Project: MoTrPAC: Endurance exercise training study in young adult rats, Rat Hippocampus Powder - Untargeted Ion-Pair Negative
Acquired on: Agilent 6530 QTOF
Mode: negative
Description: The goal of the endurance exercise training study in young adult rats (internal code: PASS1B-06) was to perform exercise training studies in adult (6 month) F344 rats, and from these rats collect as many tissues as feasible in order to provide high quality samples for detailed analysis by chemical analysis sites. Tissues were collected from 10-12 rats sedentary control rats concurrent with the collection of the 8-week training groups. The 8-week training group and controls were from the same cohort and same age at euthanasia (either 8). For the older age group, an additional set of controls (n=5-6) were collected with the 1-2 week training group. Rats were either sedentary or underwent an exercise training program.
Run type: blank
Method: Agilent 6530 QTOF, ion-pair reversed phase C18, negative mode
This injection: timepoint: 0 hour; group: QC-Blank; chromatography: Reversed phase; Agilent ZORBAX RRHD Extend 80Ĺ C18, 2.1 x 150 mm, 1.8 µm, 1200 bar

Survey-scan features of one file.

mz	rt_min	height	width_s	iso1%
781.043	1.07	1.9e4	5	21
699.042	1.07	1.8e4	5	20
863.043	1.07	1.8e4	5	-
1084.016	1.07	1.8e4	4	-
945.043	1.07	1.7e4	5	29
701.001	1.07	1.7e4	6	23
865.003	1.07	1.6e4	6	29
783.002	1.07	1.6e4	6	24
947.004	1.07	1.5e4	6	33
617.041	1.07	1.4e4	6	19
1027.043	1.07	1.4e4	5	-
1029.003	1.07	1.3e4	5	38
1002.016	1.07	1.2e4	4	-
1187.008	1.07	1.2e4	4	-
1111.003	1.07	1.2e4	6	36
743.045	1.07	1.1e4	6	25
1109.044	1.07	1.1e4	5	39
825.044	1.07	1.1e4	6	28
1084.520	1.07	1.1e4	4	-
989.042	1.07	1.0e4	6	-
535.042	1.07	1.0e4	5	-
1193.006	1.07	1.0e4	4	-
1105.008	1.07	1.0e4	4	-
661.044	1.07	9.5e3	6	-
1064.009	1.07	8.8e3	4	-
1146.513	1.07	6.6e3	4	-
1105.514	1.07	6.1e3	4	-
982.006	1.07	6.0e3	5	-
920.016	1.07	5.9e3	4	-
59.013	1.07	5.6e3	7	-
1151.025	1.07	5.3e3	5	-
453.041	1.07	5.2e3	6	-
1064.512	1.07	4.9e3	4	-
1153.995	1.07	4.8e3	6	-
941.007	1.07	4.8e3	4	-
1071.991	1.07	4.7e3	4	-
1072.042	1.07	4.0e3	5	-
1023.510	1.07	3.8e3	4	78
1196.003	1.07	3.7e3	4	-
1036.010	1.07	3.6e3	4	-
729.029	1.07	3.6e3	5	-
900.006	1.07	3.4e3	4	-
1101.990	1.07	3.3e3	4	-
857.020	1.07	2.8e3	4	-
371.040	1.07	2.7e3	5	-
1154.494	1.07	2.5e3	4	-
1130.997	1.07	2.4e3	6	-
1031.491	1.07	2.3e3	4	-
839.003	1.08	6.6e4	6	24
921.003	1.08	6.0e4	6	27
757.002	1.08	5.8e4	6	24
675.002	1.08	4.9e4	6	21
619.000	1.08	1.3e4	6	20
537.000	1.08	9.1e3	6	-
1160.988	1.08	7.6e3	6	42
905.028	1.08	6.2e3	6	-
1100.967	1.08	5.9e3	5	-
987.029	1.08	5.7e3	6	-
963.997	1.08	5.6e3	6	-
823.028	1.08	5.0e3	6	-
497.044	1.08	4.8e3	6	-
854.967	1.08	4.7e3	9	-
454.999	1.08	4.3e3	6	-
772.968	1.08	3.4e3	7	-
907.988	1.08	3.3e3	6	-
1134.985	1.08	3.3e3	4	-
659.028	1.08	3.2e3	6	-
1092.982	1.08	3.2e3	4	-
690.969	1.08	3.1e3	7	-
415.044	1.08	3.1e3	6	-
372.999	1.08	2.8e3	6	-
984.973	1.08	2.7e3	7	-
1156.002	1.08	2.2e3	4	-
1000.972	1.08	2.1e3	7	-
876.910	1.08	2.1e3	4	-
593.002	1.10	4.3e4	6	15
808.971	1.10	1.0e4	9	25
890.973	1.10	9.8e3	7	28
972.971	1.10	8.2e3	6	-
429.001	1.10	7.6e3	6	-
1054.972	1.10	7.2e3	6	-
932.965	1.10	5.6e3	6	-
824.987	1.10	5.4e3	6	-
741.029	1.10	5.1e3	6	-
785.026	1.10	4.2e3	6	-
997.988	1.10	4.0e3	6	-
738.975	1.10	3.5e3	7	-
902.977	1.10	2.8e3	8	-
1040.958	1.10	2.8e3	6	-
647.028	1.10	2.8e3	6	-
724.973	1.10	2.7e3	7	-
727.974	1.10	2.7e3	6	-
806.968	1.10	2.6e3	7	-
630.910	1.10	2.4e3	6	-
982.992	1.10	2.3e3	6	-
608.971	1.10	2.3e3	8	-
646.968	1.12	4.4e3	11	-
710.996	1.13	5.8e3	9	-
628.990	1.13	4.2e3	4	-
792.995	1.13	3.7e3	11	-
556.970	1.15	2.8e3	4	-
516.954	1.15	2.8e3	5	-
580.986	1.15	2.4e3	4	-
116.929	1.18	5.8e3	6	-
498.983	1.18	2.8e3	5	-
141.016	1.20	6.6e3	4	-
217.003	1.20	3.7e3	7	-
234.975	1.20	2.2e3	6	-
150.079	1.27	4.0e3	5	-
160.935	1.38	5.2e3	7	-
361.079	1.42	3.8e3	7	-
543.058	1.42	3.4e3	4	-
461.055	1.42	2.5e3	7	-
443.085	1.43	3.4e3	10	-
130.944	1.43	2.7e3	10	-
537.042	1.43	2.3e3	11	-
561.058	1.43	2.2e3	10	-
525.086	1.47	2.3e3	11	-
558.967	1.70	3.0e3	82	-
576.940	1.72	2.4e3	48	-
580.986	1.75	3.3e3	39	-
574.952	1.82	2.9e3	33	27
505.000	1.82	2.6e3	32	-
498.982	1.87	3.3e3	40	-
422.997	1.88	2.8e3	45	-
616.922	1.88	2.6e3	43	-
217.003	1.90	6.0e3	61	-
374.992	1.90	3.8e3	50	-
456.995	1.92	4.2e3	50	-
510.934	1.92	2.6e3	39	-
392.965	1.92	2.3e3	47	-
734.928	1.92	2.2e3	42	-
216.854	1.93	4.7e3	76	-
482.982	1.93	2.9e3	36	-
658.942	1.93	2.4e3	47	40
532.920	1.95	2.5e3	34	-
381.009	1.97	5.8e3	29	-
299.006	1.97	3.6e3	40	-
598.957	1.97	3.1e3	39	-
234.976	1.97	3.0e3	30	-
562.988	1.98	3.9e3	36	-
714.960	1.98	3.4e3	27	33
720.976	2.00	3.0e3	22	-
662.987	2.00	2.3e3	39	-
674.941	2.00	2.1e3	36	-
656.952	2.02	2.8e3	79	-
614.921	2.02	2.7e3	37	-
476.965	2.02	2.5e3	30	-
640.970	2.03	2.8e3	29	31
463.012	2.05	8.6e3	30	-
556.971	2.05	7.7e3	49	-
621.001	2.05	4.7e3	23	-
516.954	2.05	3.5e3	46	28
592.938	2.05	3.0e3	35	-
732.932	2.05	2.4e3	24	-
638.973	2.06	5.6e3	44	-
480.985	2.06	5.1e3	56	26
696.986	2.06	2.3e3	31	-
696.923	2.06	2.3e3	28	-
632.956	2.06	2.3e3	63	-
545.016	2.08	4.6e3	33	-
703.004	2.08	3.2e3	26	-
534.919	2.08	2.3e3	37	-
474.968	2.10	4.4e3	58	24
627.018	2.10	2.8e3	31	-
538.998	2.11	5.5e3	36	-
398.982	2.11	2.8e3	58	-
796.962	2.11	2.6e3	22	-
141.017	2.20	3.1e3	25	-
453.192	2.20	2.7e3	6	-
534.088	2.20	2.6e3	9	-
116.929	2.35	9.2e3	80	-
130.944	2.35	4.1e3	13	-
458.102	2.36	4.5e3	10	-
294.096	2.36	2.7e3	10	-
553.168	2.36	2.2e3	8	-
634.065	2.38	4.0e3	11	25
535.196	2.38	3.1e3	8	-
452.086	2.38	2.4e3	11	-
616.092	2.38	2.2e3	11	-
376.100	2.40	4.1e3	11	-
453.193	2.40	3.0e3	8	-
476.075	2.40	2.6e3	11	-
617.199	2.40	2.2e3	8	-
540.105	2.41	3.7e3	10	-
558.078	2.41	2.5e3	13	-
716.065	2.43	2.3e3	11	33
552.061	2.45	3.1e3	21	33
980.017	2.55	1.3e5	3	22
1037.931	2.55	4.5e4	3	31
1051.947	2.55	7.9e3	3	-
982.991	2.55	4.0e3	4	-
1035.938	2.55	3.7e3	5	-
1155.972	2.55	2.3e3	8	-
516.954	2.73	2.8e3	38	-
504.999	2.81	2.2e3	44	-
687.912	4.19	2.2e3	9	-
511.952	4.29	2.5e3	74	-
429.949	4.44	2.4e3	80	-
529.924	5.01	2.9e3	94	-
